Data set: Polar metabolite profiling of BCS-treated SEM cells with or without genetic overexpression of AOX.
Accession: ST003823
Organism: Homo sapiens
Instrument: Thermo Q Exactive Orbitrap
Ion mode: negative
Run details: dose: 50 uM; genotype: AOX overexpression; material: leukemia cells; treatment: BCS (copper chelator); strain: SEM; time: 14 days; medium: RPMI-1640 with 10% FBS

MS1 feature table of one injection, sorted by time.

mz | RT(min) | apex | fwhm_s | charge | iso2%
528.272 | 1.92 | 4.8e5 | 9 | 1 | -
257.981 | 1.92 | 3.8e5 | 9 | 1 | -
503.972 | 1.92 | 3.4e5 | 9 | - | -
819.562 | 1.92 | 2.7e5 | 12 | - | -
354.101 | 1.92 | 2.7e5 | 6 | - | -
236.484 | 1.92 | 2.5e5 | 6 | - | -
505.969 | 1.92 | 2.2e5 | 5 | - | -
227.997 | 1.92 | 1.9e5 | 7 | - | -
273.477 | 1.92 | 1.6e5 | 4 | - | -
227.165 | 1.92 | 1.6e5 | 7 | - | -
252.481 | 1.92 | 1.6e5 | 6 | - | -
307.155 | 1.92 | 1.4e5 | 6 | - | -
874.621 | 1.92 | 1.4e5 | 7 | - | -
341.004 | 1.92 | 1.1e5 | 5 | - | -
394.965 | 1.94 | 6.4e5 | 6 | 1 | -
458.969 | 1.94 | 4.8e5 | 9 | 1 | -
291.160 | 1.94 | 9.7e4 | 10 | - | -
185.155 | 1.95 | 7.8e5 | 10 | - | -
258.007 | 1.95 | 6.6e5 | 6 | 1 | -
849.611 | 1.95 | 5.0e5 | 34 | - | -
822.583 | 1.95 | 4.5e5 | 27 | - | -
249.149 | 1.95 | 3.1e5 | 10 | - | -
216.124 | 1.95 | 3.1e5 | 9 | - | -
402.021 | 1.95 | 2.6e5 | 6 | - | -
806.558 | 1.95 | 1.6e5 | 10 | - | -
469.365 | 1.95 | 1.4e5 | 5 | - | -
422.012 | 1.95 | 1.4e5 | 4 | - | -
235.134 | 1.95 | 1.1e5 | 6 | - | -
577.992 | 1.95 | 9.7e4 | 6 | - | -
281.139 | 1.95 | 8.9e4 | 4 | - | -
335.223 | 1.95 | 8.0e4 | 5 | - | -
416.947 | 1.95 | 7.5e4 | 3 | - | -
253.217 | 1.95 | 6.5e4 | 13 | - | -
639.901 | 1.97 | 3.7e5 | 11 | 1 | -
575.995 | 1.97 | 3.1e5 | 8 | - | -
270.142 | 1.97 | 1.2e5 | 5 | - | -
515.990 | 1.97 | 1.2e5 | 7 | - | -
860.616 | 1.97 | 4.0e5 | 13 | 1 | -
211.134 | 1.97 | 2.7e5 | 10 | - | -
213.150 | 1.97 | 2.0e5 | 12 | - | -
499.100 | 1.97 | 1.9e5 | 9 | 1 | -
717.530 | 1.97 | 1.4e5 | 10 | - | -
243.196 | 1.97 | 1.1e5 | 8 | - | -
251.165 | 1.97 | 1.1e5 | 12 | - | -
229.144 | 1.97 | 9.5e4 | 7 | - | -
894.590 | 1.97 | 8.9e4 | 7 | - | -
283.155 | 1.97 | 7.1e4 | 4 | - | -
506.289 | 1.97 | 6.6e4 | 4 | - | -
270.171 | 1.99 | 1.3e5 | 7 | - | -
255.160 | 1.99 | 1.1e5 | 7 | - | -
464.315 | 1.99 | 6.7e4 | 7 | - | -
294.135 | 1.99 | 6.2e4 | 6 | - | -
226.181 | 2.00 | 5.1e5 | 9 | - | -
253.144 | 2.00 | 3.4e5 | 7 | 1 | -
376.973 | 2.00 | 2.7e5 | 9 | 1 | -
500.277 | 2.00 | 2.2e5 | 9 | 1 | -
209.155 | 2.00 | 1.7e5 | 9 | - | -
485.084 | 2.00 | 1.1e5 | 9 | 1 | -
477.080 | 2.00 | 9.9e4 | 9 | - | -
828.578 | 2.00 | 8.2e4 | 9 | - | -
183.139 | 2.00 | 7.9e4 | 12 | - | -
282.252 | 2.00 | 7.5e4 | 6 | - | -
307.212 | 2.00 | 6.9e4 | 6 | - | -
376.992 | 2.00 | 6.6e4 | 6 | - | -
386.934 | 2.00 | 6.0e4 | 7 | - | -
273.134 | 2.00 | 5.6e4 | 6 | - | -
332.984 | 2.02 | 2.9e5 | 9 | 1 | -
395.020 | 2.02 | 7.8e4 | 8 | - | -
302.060 | 2.02 | 7.1e5 | 15 | - | -
138.002 | 2.02 | 2.2e5 | 9 | - | -
347.054 | 2.02 | 2.0e5 | 16 | - | -
480.309 | 2.02 | 1.8e5 | 9 | 1 | -
155.108 | 2.02 | 1.2e5 | 25 | - | -
227.038 | 2.02 | 9.6e4 | 6 | - | -
776.563 | 2.02 | 8.3e4 | 19 | - | -
873.609 | 2.02 | 7.5e4 | 12 | - | -
832.573 | 2.02 | 7.4e4 | 9 | - | -
262.064 | 2.04 | 2.7e5 | 7 | 1 | 28
478.293 | 2.04 | 8.7e4 | 9 | - | -
212.012 | 2.05 | 1.2e6 | 7 | 1 | 30
270.207 | 2.05 | 8.5e5 | 7 | 1 | -
498.289 | 2.05 | 6.1e5 | 9 | 1 | -
354.962 | 2.05 | 5.6e5 | 9 | 1 | 46
584.357 | 2.05 | 5.5e5 | 9 | 1 | 7
591.944 | 2.05 | 1.5e5 | 10 | 1 | 21
153.092 | 2.05 | 1.4e5 | 13 | - | -
303.947 | 2.05 | 1.2e5 | 6 | - | -
728.562 | 2.05 | 1.1e5 | 24 | - | -
163.113 | 2.05 | 1.1e5 | 22 | - | -
149.097 | 2.05 | 1.1e5 | 12 | - | -
437.267 | 2.05 | 1.0e5 | 9 | - | -
823.589 | 2.05 | 9.5e4 | 22 | - | -
256.155 | 2.05 | 8.3e4 | 7 | - | -
98.025 | 2.05 | 8.1e4 | 19 | - | -
123.015 | 2.05 | 8.0e4 | 10 | - | -
115.003 | 2.05 | 7.1e4 | 16 | - | -
298.075 | 2.05 | 6.3e4 | 7 | - | -
582.342 | 2.07 | 1.7e5 | 9 | 1 | -
301.011 | 2.07 | 1.2e5 | 7 | - | -
449.048 | 2.07 | 1.1e5 | 9 | - | -
242.052 | 2.07 | 9.8e4 | 7 | - | -
435.252 | 2.07 | 6.0e4 | 10 | - | -
279.044 | 2.07 | 5.2e5 | 6 | 1 | 6
201.113 | 2.07 | 3.9e5 | 9 | - | -
221.082 | 2.07 | 3.2e5 | 6 | - | -
482.254 | 2.07 | 3.2e5 | 17 | 2 | -
177.092 | 2.07 | 3.1e5 | 9 | - | -
166.040 | 2.07 | 2.9e5 | 9 | - | -
149.009 | 2.07 | 2.6e5 | 9 | - | -
323.034 | 2.07 | 1.8e5 | 7 | 1 | -
199.134 | 2.07 | 1.5e5 | 18 | - | -
74.007 | 2.07 | 1.4e5 | 6 | - | -
240.160 | 2.07 | 1.0e5 | 7 | - | -
96.977 | 2.07 | 8.1e4 | 16 | - | -
287.223 | 2.07 | 7.8e4 | 10 | - | -
306.994 | 2.07 | 7.0e4 | 7 | - | -
255.113 | 2.07 | 6.6e4 | 7 | - | -
167.108 | 2.07 | 6.5e4 | 19 | - | -
249.170 | 2.09 | 9.0e4 | 9 | - | -
272.186 | 2.09 | 5.7e4 | 7 | - | -
556.327 | 2.10 | 3.4e5 | 9 | 1 | 11
318.967 | 2.10 | 2.1e5 | 9 | - | -
471.069 | 2.10 | 1.6e5 | 10 | 1 | -
362.957 | 2.10 | 1.5e5 | 7 | - | -
215.165 | 2.10 | 9.7e4 | 12 | - | -
282.020 | 2.10 | 9.7e4 | 6 | - | -
316.040 | 2.10 | 8.6e4 | 10 | - | -
125.097 | 2.10 | 8.6e4 | 13 | - | -
113.061 | 2.10 | 7.1e4 | 16 | - | -
291.097 | 2.10 | 6.7e4 | 7 | - | -
241.108 | 2.10 | 6.5e4 | 12 | - | -
93.019 | 2.10 | 6.4e4 | 18 | - | -
446.898 | 2.10 | 6.3e4 | 12 | - | -
139.076 | 2.10 | 5.6e4 | 12 | - | -
256.192 | 2.12 | 2.6e5 | 7 | 1 | -
344.027 | 2.12 | 3.8e5 | 6 | 1 | -
214.018 | 2.12 | 2.1e5 | 9 | - | -
463.064 | 2.12 | 1.1e5 | 9 | - | -
227.129 | 2.12 | 1.0e5 | 13 | - | -
272.050 | 2.12 | 9.8e4 | 10 | - | -
211.098 | 2.12 | 9.3e4 | 15 | - | -
409.236 | 2.12 | 8.2e4 | 10 | - | -
263.023 | 2.12 | 7.6e4 | 8 | - | -
168.984 | 2.12 | 7.5e4 | 7 | - | -
389.126 | 2.12 | 6.4e4 | 9 | - | -
255.984 | 2.14 | 1.8e5 | 7 | - | -
465.018 | 2.14 | 9.1e4 | 7 | - | -
334.033 | 2.14 | 7.8e4 | 6 | - | -
378.022 | 2.15 | 3.2e5 | 6 | - | -
214.181 | 2.15 | 2.0e5 | 9 | - | -
307.112 | 2.15 | 1.3e5 | 6 | 1 | -
151.010 | 2.15 | 1.2e5 | 9 | - | -
438.991 | 2.15 | 9.1e4 | 15 | - | -
213.077 | 2.15 | 7.8e4 | 10 | - | -
169.123 | 2.15 | 7.7e4 | 25 | - | -
318.055 | 2.15 | 7.5e4 | 7 | - | -
157.051 | 2.15 | 7.0e4 | 13 | - | -
970.726 | 2.15 | 7.0e4 | 16 | - | -
224.039 | 2.17 | 2.5e5 | 6 | - | -
268.028 | 2.17 | 1.2e5 | 6 | - | -
303.064 | 2.17 | 1.1e5 | 15 | - | -
254.022 | 2.17 | 8.4e4 | 7 | - | -
284.049 | 2.17 | 6.6e4 | 9 | - | -
346.050 | 2.17 | 1.3e6 | 16 | - | -
393.981 | 2.17 | 7.6e5 | 7 | 1 | 7
197.996 | 2.17 | 6.6e5 | 9 | - | -
272.062 | 2.17 | 3.8e5 | 6 | 1 | 18
185.118 | 2.17 | 2.4e5 | 16 | - | -
285.218 | 2.17 | 2.3e5 | 7 | 1 | -
136.040 | 2.17 | 2.1e5 | 12 | - | -
199.993 | 2.17 | 1.8e5 | 9 | - | -
213.023 | 2.17 | 1.3e5 | 6 | - | -
154.006 | 2.17 | 1.2e5 | 6 | - | -
81.046 | 2.17 | 1.2e5 | 48 | - | -
254.052 | 2.17 | 1.0e5 | 6 | - | -
289.932 | 2.17 | 9.8e4 | 8 | - | -
349.992 | 2.17 | 9.7e4 | 7 | - | -
182.009 | 2.17 | 9.7e4 | 19 | - | -
260.493 | 2.17 | 9.6e4 | 6 | - | -
103.040 | 2.17 | 8.8e4 | 9 | - | -
241.192 | 2.17 | 8.5e4 | 7 | - | -
465.145 | 2.17 | 8.5e4 | 7 | - | -
135.971 | 2.17 | 8.5e4 | 19 | - | -
149.036 | 2.17 | 8.1e4 | 9 | - | -
348.046 | 2.17 | 7.1e4 | 6 | - | -
261.946 | 2.17 | 6.4e4 | 7 | - | -
489.025 | 2.17 | 6.2e4 | 7 | - | -
972.741 | 2.17 | 6.0e4 | 18 | - | -
521.993 | 2.17 | 5.8e4 | 10 | - | -
517.988 | 2.19 | 1.2e5 | 9 | 1 | 47
321.001 | 2.19 | 1.1e5 | 9 | - | -
448.307 | 2.20 | 5.6e5 | 9 | 1 | 5
182.038 | 2.20 | 5.4e5 | 9 | 1 | 33
184.017 | 2.20 | 1.9e5 | 7 | - | -
187.098 | 2.20 | 1.5e5 | 22 | - | -
243.174 | 2.20 | 1.4e5 | 6 | - | -
268.073 | 2.20 | 1.4e5 | 7 | - | -
159.066 | 2.20 | 7.9e4 | 18 | - | -
145.123 | 2.20 | 7.7e4 | 19 | - | -
186.014 | 2.20 | 7.2e4 | 6 | - | -
197.118 | 2.20 | 7.1e4 | 12 | - | -
185.987 | 2.20 | 6.1e4 | 15 | - | -
114.019 | 2.20 | 5.8e4 | 13 | - | -
244.028 | 2.20 | 5.7e4 | 4 | - | -
197.082 | 2.20 | 5.6e4 | 12 | - | -
295.898 | 2.22 | 5.0e5 | 9 | 1 | 32
413.063 | 2.22 | 4.3e5 | 7 | 1 | 9
366.063 | 2.22 | 2.8e5 | 7 | 1 | 10
159.103 | 2.22 | 1.2e5 | 21 | - | -
71.014 | 2.22 | 7.9e4 | 18 | - | -
187.061 | 2.22 | 7.8e4 | 15 | - | -
170.028 | 2.22 | 6.7e4 | 7 | - | -
875.689 | 2.22 | 6.4e4 | 13 | - | -
125.061 | 2.22 | 6.1e4 | 6 | - | -
230.986 | 2.22 | 6.0e4 | 6 | - | -
312.055 | 2.24 | 5.2e5 | 8 | 1 | 3
322.073 | 2.24 | 2.2e5 | 7 | 1 | -
268.064 | 2.24 | 1.6e5 | 8 | 1 | -
681.047 | 2.24 | 1.3e5 | 6 | 1 | -
227.165 | 2.25 | 5.7e4 | 4 | - | -
285.994 | 2.27 | 1.4e5 | 9 | - | -
536.043 | 2.27 | 9.5e4 | 5 | 1 | -
551.940 | 2.27 | 6.2e4 | 12 | - | -
535.023 | 2.27 | 5.6e4 | 6 | - | -
561.969 | 2.27 | 3.9e5 | 5 | 1 | 12
178.983 | 2.27 | 2.5e5 | 6 | - | -
149.000 | 2.27 | 1.9e5 | 9 | - | -
145.087 | 2.27 | 1.6e5 | 10 | - | -
514.284 | 2.27 | 1.5e5 | 6 | 1 | -
185.028 | 2.27 | 1.3e5 | 9 | - | -
179.055 | 2.27 | 1.2e5 | 10 | - | -
149.042 | 2.27 | 7.8e4 | 10 | - | -
245.039 | 2.27 | 6.8e4 | 7 | - | -
449.048 | 2.29 | 2.4e5 | 6 | 1 | -
547.953 | 2.29 | 1.8e5 | 6 | 1 | -
468.953 | 2.29 | 1.8e5 | 6 | - | -
274.000 | 2.29 | 6.5e4 | 6 | - | -
171.103 | 2.30 | 7.6e5 | 16 | 1 | -
237.124 | 2.30 | 3.4e5 | 32 | - | -
318.985 | 2.30 | 3.3e5 | 6 | 1 | -
179.000 | 2.30 | 3.0e5 | 13 | - | -
207.012 | 2.30 | 2.4e5 | 7 | - | -
150.019 | 2.30 | 2.1e5 | 7 | - | -
336.996 | 2.30 | 1.6e5 | 6 | - | -
381.092 | 2.30 | 1.6e5 | 4 | 1 | -
149.993 | 2.30 | 1.5e5 | 10 | - | -
135.045 | 2.30 | 9.6e4 | 32 | - | -
425.081 | 2.30 | 9.2e4 | 6 | - | -
355.224 | 2.30 | 7.4e4 | 6 | - | -
579.927 | 2.30 | 6.6e4 | 4 | - | -
93.001 | 2.30 | 6.5e4 | 21 | - | -
231.123 | 2.30 | 6.3e4 | 4 | - | -
527.033 | 2.30 | 6.1e4 | 6 | - | -
412.973 | 2.30 | 5.6e4 | 3 | - | -
277.010 | 2.32 | 2.3e5 | 6 | - | -
423.965 | 2.32 | 1.5e5 | 4 | - | -
241.084 | 2.32 | 1.2e5 | 5 | - | -
279.992 | 2.32 | 1.3e6 | 4 | 1 | 5
126.995 | 2.32 | 1.1e6 | 6 | - | -
206.004 | 2.32 | 8.5e5 | 6 | - | -
560.992 | 2.32 | 8.5e5 | 3 | 1 | 10
276.011 | 2.32 | 6.8e5 | 4 | 2 | -
197.012 | 2.32 | 6.6e5 | 6 | - | -
183.102 | 2.32 | 5.4e5 | 6 | - | -
157.087 | 2.32 | 4.5e5 | 10 | - | -
443.038 | 2.32 | 4.2e5 | 4 | 1 | -
256.155 | 2.32 | 4.0e5 | 4 | 1 | -
176.035 | 2.32 | 3.0e5 | 6 | - | -
163.076 | 2.32 | 2.9e5 | 7 | - | -
168.012 | 2.32 | 2.9e5 | 103 | - | -
480.974 | 2.32 | 2.8e5 | 3 | 1 | 25
258.171 | 2.32 | 2.2e5 | 5 | - | -
545.973 | 2.32 | 2.1e5 | 4 | 1 | -
199.097 | 2.32 | 1.9e5 | 9 | - | -
232.024 | 2.32 | 1.8e5 | 3 | - | -
137.035 | 2.32 | 1.8e5 | 75 | - | -
122.025 | 2.32 | 1.7e5 | 24 | - | -
169.087 | 2.32 | 1.7e5 | 16 | - | -
199.007 | 2.32 | 1.6e5 | 15 | - | -
112.985 | 2.32 | 1.6e5 | 10 | - | -
285.126 | 2.32 | 1.5e5 | 6 | - | -
302.990 | 2.32 | 1.5e5 | 4 | - | -
141.092 | 2.32 | 1.4e5 | 24 | - | -
155.071 | 2.32 | 1.4e5 | 27 | - | -
154.087 | 2.32 | 1.4e5 | 7 | - | -
529.997 | 2.32 | 1.3e5 | 4 | 1 | -
270.044 | 2.32 | 1.1e5 | 6 | - | -
399.048 | 2.32 | 9.9e4 | 4 | - | -
221.999 | 2.32 | 9.3e4 | 6 | - | -
215.092 | 2.32 | 9.1e4 | 6 | - | -
553.029 | 2.32 | 8.3e4 | 4 | - | -
350.045 | 2.32 | 8.1e4 | 4 | - | -
352.047 | 2.32 | 8.0e4 | 4 | - | -
244.028 | 2.32 | 7.8e4 | 3 | - | -
125.097 | 2.32 | 7.7e4 | 9 | - | -
281.160 | 2.32 | 7.5e4 | 4 | - | -
308.234 | 2.32 | 7.2e4 | 4 | - | -
162.014 | 2.32 | 7.0e4 | 6 | - | -
151.000 | 2.32 | 6.8e4 | 9 | - | -
471.262 | 2.32 | 6.6e4 | 19 | - | -
434.022 | 2.32 | 6.3e4 | 4 | - | -
243.123 | 2.32 | 6.2e4 | 6 | - | -
301.165 | 2.32 | 6.1e4 | 6 | - | -
461.040 | 2.34 | 1.2e6 | 4 | 1 | 4
515.980 | 2.34 | 7.8e5 | 4 | 1 | -
518.050 | 2.34 | 7.1e5 | 3 | - | -
490.880 | 2.34 | 4.2e5 | 4 | 1 | 23
398.230 | 2.34 | 4.1e5 | 5 | 1 | -
475.110 | 2.34 | 2.3e5 | 3 | 1 | -
421.017 | 2.34 | 2.0e5 | 3 | - | -
241.144 | 2.34 | 1.4e5 | 6 | - | -
497.092 | 2.34 | 1.1e5 | 3 | - | -
464.301 | 2.34 | 8.5e4 | 4 | - | -
362.994 | 2.34 | 8.0e4 | 5 | - | -
519.068 | 2.35 | 5.6e5 | 6 | 1 | 14
306.985 | 2.35 | 5.5e5 | 3 | 1 | -
260.028 | 2.35 | 5.0e5 | 6 | 2 | -
173.118 | 2.35 | 4.8e5 | 7 | - | -
333.013 | 2.35 | 3.7e5 | 3 | 1 | 16
646.987 | 2.35 | 3.3e5 | 3 | 1 | -
350.975 | 2.35 | 2.9e5 | 3 | - | -
185.082 | 2.35 | 2.3e5 | 16 | - | -
373.991 | 2.35 | 2.0e5 | 5 | 1 | -
254.698 | 2.35 | 2.0e5 | 4 | - | -
549.949 | 2.35 | 1.8e5 | 5 | 1 | -
242.013 | 2.35 | 1.7e5 | 3 | - | -
131.071 | 2.35 | 1.5e5 | 23 | - | -
312.996 | 2.35 | 1.5e5 | 12 | 1 | -
219.023 | 2.35 | 1.4e5 | 6 | - | -
348.977 | 2.35 | 1.4e5 | 2 | 2 | -
385.034 | 2.35 | 1.2e5 | 4 | - | -
435.032 | 2.35 | 1.1e5 | 4 | 1 | -
334.050 | 2.35 | 1.1e5 | 6 | - | -
547.076 | 2.35 | 1.0e5 | 8 | - | -
229.023 | 2.35 | 1.0e5 | 6 | - | -
395.968 | 2.35 | 9.7e4 | 10 | - | -
306.967 | 2.35 | 9.4e4 | 6 | - | -
522.236 | 2.35 | 9.4e4 | 6 | 2 | -
396.961 | 2.35 | 9.3e4 | 4 | - | -
526.164 | 2.35 | 9.1e4 | 4 | - | -
577.123 | 2.35 | 9.0e4 | 4 | 1 | -
575.995 | 2.35 | 8.8e4 | 4 | - | -
344.036 | 2.35 | 8.1e4 | 4 | - | -
228.013 | 2.35 | 8.0e4 | 3 | - | -
227.092 | 2.35 | 7.6e4 | 4 | - | -
514.672 | 2.35 | 7.5e4 | 5 | 2 | -
571.743 | 2.35 | 6.0e4 | 4 | - | -
413.952 | 2.35 | 5.7e4 | 4 | - | -
536.094 | 2.37 | 1.4e5 | 7 | 1 | 7
429.022 | 2.37 | 1.2e5 | 5 | - | -
541.050 | 2.37 | 1.1e5 | 5 | - | -
145.123 | 2.37 | 6.7e4 | 4 | - | -
93.034 | 2.40 | 2.6e5 | 33 | - | -
243.160 | 2.40 | 1.2e5 | 7 | - | -
200.129 | 2.40 | 6.9e4 | 8 | - | -
75.009 | 2.42 | 1.3e6 | 28 | - | -
146.025 | 2.42 | 8.6e4 | 16 | - | -
112.986 | 2.42 | 8.3e4 | 41 | - | -
172.991 | 2.45 | 1.3e5 | 12 | - | -
872.604 | 2.45 | 5.7e4 | 20 | - | -
178.999 | 2.47 | 2.8e5 | 8 | - | -
483.022 | 2.47 | 1.4e5 | 17 | - | -
137.024 | 2.47 | 1.2e5 | 20 | - | -
136.016 | 2.47 | 8.5e4 | 14 | - | -
118.041 | 2.47 | 5.8e4 | 8 | - | -
241.119 | 2.47 | 5.6e4 | 11 | - | -
137.940 | 2.50 | 6.2e4 | 9 | - | -
154.014 | 2.50 | 6.0e4 | 15 | - | -
151.040 | 2.52 | 3.6e5 | 29 | 1 | -
178.928 | 2.52 | 1.4e5 | 21 | - | -
179.007 | 2.52 | 8.0e4 | 9 | - | -
151.000 | 2.52 | 7.2e4 | 14 | - | -
169.984 | 2.52 | 7.0e4 | 15 | - | -
114.019 | 2.52 | 6.6e4 | 24 | - | -
171.012 | 2.52 | 6.0e4 | 12 | - | -
207.994 | 2.52 | 5.8e4 | 8 | - | -
179.060 | 2.52 | 5.8e4 | 8 | - | -
102.002 | 2.52 | 5.6e4 | 8 | - | -
182.987 | 2.55 | 5.1e5 | 14 | 1 | -
178.984 | 2.55 | 3.8e5 | 17 | - | -
605.970 | 2.55 | 2.8e5 | 12 | 1 | 12
149.000 | 2.55 | 2.8e5 | 20 | - | -
148.945 | 2.55 | 1.1e5 | 30 | - | -
178.979 | 2.55 | 9.9e4 | 9 | - | -
187.061 | 2.55 | 9.8e4 | 30 | - | -
173.082 | 2.55 | 9.1e4 | 56 | - | -
147.056 | 2.55 | 9.0e4 | 12 | - | -
337.991 | 2.55 | 7.7e4 | 12 | - | -
398.969 | 2.55 | 7.7e4 | 21 | - | -
159.102 | 2.55 | 7.4e4 | 27 | - | -
290.990 | 2.55 | 7.0e4 | 15 | - | -
778.579 | 2.55 | 6.5e4 | 9 | - | -
145.087 | 2.55 | 6.4e4 | 9 | - | -
148.988 | 2.57 | 2.4e5 | 9 | - | -
135.971 | 2.57 | 1.2e5 | 30 | - | -
177.092 | 2.57 | 9.7e4 | 17 | - | -
150.997 | 2.57 | 8.7e4 | 12 | - | -
109.040 | 2.57 | 7.6e4 | 18 | - | -
178.930 | 2.60 | 1.5e5 | 12 | - | -
133.017 | 2.60 | 7.0e4 | 17 | - | -
